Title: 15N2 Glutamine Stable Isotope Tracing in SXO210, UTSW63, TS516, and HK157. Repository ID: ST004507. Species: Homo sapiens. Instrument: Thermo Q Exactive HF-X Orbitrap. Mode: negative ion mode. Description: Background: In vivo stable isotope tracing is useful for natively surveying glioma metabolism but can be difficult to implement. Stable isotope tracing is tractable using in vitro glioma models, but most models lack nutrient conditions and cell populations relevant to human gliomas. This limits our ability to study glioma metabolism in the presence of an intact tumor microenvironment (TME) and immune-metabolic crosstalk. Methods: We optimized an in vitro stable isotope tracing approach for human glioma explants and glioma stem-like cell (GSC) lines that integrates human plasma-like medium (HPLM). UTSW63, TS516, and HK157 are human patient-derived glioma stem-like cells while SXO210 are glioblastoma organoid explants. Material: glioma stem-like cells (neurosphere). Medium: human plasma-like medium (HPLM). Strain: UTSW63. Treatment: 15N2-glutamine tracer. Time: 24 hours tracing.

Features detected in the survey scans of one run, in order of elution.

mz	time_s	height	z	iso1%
195.051	526	3.8e4	-	-
114.019	527	4.3e5	-	-
196.022	527	2.4e5	-	-
278.025	527	1.1e5	-	-
293.999	527	1.1e5	-	-
360.010	527	9.5e4	-	-
220.000	527	9.2e4	-	-
211.996	527	8.7e4	-	-
139.975	527	6.8e4	-	-
197.019	527	5.8e4	-	-
300.891	527	5.2e4	-	-
243.098	527	4.5e4	-	-
136.999	528	6.1e5	-	-
174.037	528	5.1e5	-	-
174.036	528	3.9e5	-	-
131.048	528	3.6e5	-	-
115.003	528	2.7e5	-	-
174.045	528	2.7e5	-	-
112.040	528	2.2e5	-	-
156.030	528	2.2e5	-	-
261.109	528	1.6e5	-	-
174.028	528	1.6e5	-	-
89.037	528	1.4e5	-	-
174.052	528	1.2e5	-	-
315.030	528	9.7e4	-	-
412.074	528	7.6e4	-	-
119.059	528	6.2e4	-	-
395.011	528	5.2e4	-	-
160.010	528	4.8e4	-	-
410.985	528	4.4e4	-	-
239.082	528	3.9e4	-	-
178.016	528	3.8e4	-	-
315.011	528	3.7e4	-	-
110.007	528	3.6e4	-	-
392.990	528	3.6e4	-	-
373.029	528	3.5e4	-	-
113.037	528	3.1e4	-	-
174.046	530	2.2e5	-	-
314.013	530	1.6e5	-	-
351.969	530	1.3e5	-	-
224.839	530	1.3e5	-	-
131.035	530	1.2e5	-	-
176.010	530	1.0e5	-	-
78.972	530	7.9e4	-	-
315.981	530	7.2e4	-	-
259.022	530	6.4e4	-	-
335.995	530	6.2e4	-	-
139.015	530	4.9e4	-	-
433.972	530	4.9e4	-	-
315.056	530	4.6e4	-	-
314.002	530	4.6e4	-	-
411.990	530	4.4e4	-	-
345.961	530	4.2e4	-	-
363.004	530	4.0e4	-	-
241.039	530	3.0e4	-	-
77.635	530	3.0e4	-	-
247.984	531	3.3e5	-	-
317.045	531	2.4e5	-	-
329.987	531	1.6e5	-	-
421.064	531	1.2e5	-	-
311.976	531	1.0e5	-	-
112.051	531	6.9e4	-	-
198.958	531	5.8e4	-	-
167.994	531	5.2e4	-	-
192.018	532	2.5e5	-	-
120.981	532	1.3e5	-	-
288.005	532	1.1e5	-	-
295.966	532	7.3e4	-	-
443.046	532	7.3e4	-	-
367.943	532	7.1e4	-	-
324.025	532	7.0e4	-	-
243.042	532	5.9e4	-	-
195.042	532	5.7e4	-	-
198.918	532	5.0e4	-	-
101.042	532	4.4e4	-	-
141.013	532	4.1e4	-	-
87.020	532	3.2e4	-	-
186.040	532	3.1e4	-	-
221.060	533	5.6e5	-	-
446.049	533	4.1e5	1	9
445.053	533	4.0e5	-	-
323.028	533	2.8e5	-	-
273.038	533	1.7e5	-	-
341.999	533	1.0e5	-	-
447.046	533	9.3e4	-	-
614.136	533	9.2e4	-	-
119.031	533	6.0e4	-	-
323.037	533	5.1e4	-	-
315.026	533	4.5e4	-	-
267.027	533	4.0e4	-	-
177.919	533	3.9e4	-	-
174.007	533	3.2e4	-	-
645.027	534	1.9e5	-	-
374.978	534	1.2e5	-	-
613.139	534	1.1e5	-	-
322.044	534	6.8e4	-	-
219.016	534	5.2e4	-	-
94.030	534	3.4e4	-	-
468.032	534	3.2e4	-	-
608.069	535	6.3e5	1	24
261.072	535	5.2e5	1	10
356.992	535	5.2e5	1	12
644.030	535	2.5e5	-	-
376.975	535	9.5e4	-	-
667.009	535	7.9e4	-	-
315.148	535	7.8e4	-	-
710.047	535	6.1e4	-	-
378.974	535	5.5e4	-	-
237.983	535	4.8e4	-	-
392.950	535	4.8e4	-	-
382.550	535	4.2e4	-	-
144.030	535	4.1e4	-	-
116.983	535	3.7e4	-	-
102.056	535	3.5e4	-	-
628.056	536	5.1e5	-	-
629.052	536	3.7e5	1	21
203.067	536	1.6e5	-	-
651.035	536	7.0e4	-	-
390.952	536	6.4e4	-	-
299.965	536	6.0e4	-	-
190.035	536	5.8e4	-	-
315.960	536	5.1e4	-	-
282.038	536	4.1e4	-	-
494.047	536	3.6e4	-	-
157.062	536	3.4e4	-	-
300.005	536	3.2e4	-	-
605.797	536	3.1e4	-	-
324.945	538	1.8e5	-	-
246.968	538	1.7e5	-	-
325.184	538	1.7e5	-	-
666.012	538	1.1e5	-	-
139.007	538	9.5e4	-	-
188.056	538	5.3e4	-	-
272.089	538	5.2e4	-	-
173.056	538	4.8e4	-	-
228.957	538	4.7e4	-	-
646.028	538	4.4e4	-	-
217.046	538	3.8e4	-	-
369.982	539	3.0e5	-	-
116.928	539	1.2e5	-	-
303.530	539	1.2e5	-	-
650.038	539	8.9e4	-	-
351.997	539	6.6e4	-	-
174.947	539	5.7e4	-	-
411.948	539	5.0e4	-	-
234.062	539	5.0e4	-	-
332.974	539	5.0e4	-	-
119.011	539	4.4e4	-	-
169.098	539	3.9e4	-	-
157.050	539	3.5e4	-	-
204.005	539	3.4e4	-	-
463.168	539	3.0e4	-	-
347.003	540	2.2e5	-	-
333.971	540	2.0e5	-	-
385.956	540	1.5e5	-	-
348.998	540	8.3e4	-	-
335.902	540	6.8e4	-	-
337.898	540	5.8e4	-	-
425.949	540	4.5e4	-	-
384.966	540	3.7e4	-	-
407.901	540	3.4e4	-	-
129.038	540	3.0e4	-	-
451.986	541	5.0e4	-	-
384.959	541	4.0e4	-	-
130.957	541	3.9e4	-	-
347.039	541	3.7e4	-	-
99.045	541	3.5e4	-	-
380.905	541	3.2e4	-	-
210.931	542	3.4e5	-	-
209.934	542	9.0e4	-	-
289.964	542	4.7e4	-	-
219.062	542	4.1e4	-	-
368.984	542	3.6e4	-	-
189.051	543	1.9e5	-	-
251.003	543	9.8e4	-	-
328.980	543	9.0e4	-	-
103.040	543	5.5e4	-	-
173.000	543	3.8e4	-	-
197.010	543	3.5e4	-	-
250.007	543	3.1e4	-	-
129.019	545	3.0e5	-	-
286.912	545	1.5e5	-	-
175.940	545	3.9e4	-	-
197.958	545	3.7e4	-	-
137.981	545	3.5e4	-	-
112.004	545	3.4e4	-	-
236.992	545	3.1e4	-	-
229.011	546	4.3e4	-	-
126.002	546	4.0e4	-	-
538.860	546	3.7e4	-	-
154.947	547	5.9e5	-	-
99.006	547	4.6e5	-	-
141.020	547	7.5e4	-	-
156.944	547	4.3e4	-	-
198.002	547	3.8e4	-	-
116.035	548	1.7e5	-	-
137.003	548	9.8e4	-	-
341.025	548	6.5e4	-	-
238.910	548	4.0e4	-	-
155.009	549	7.3e4	-	-
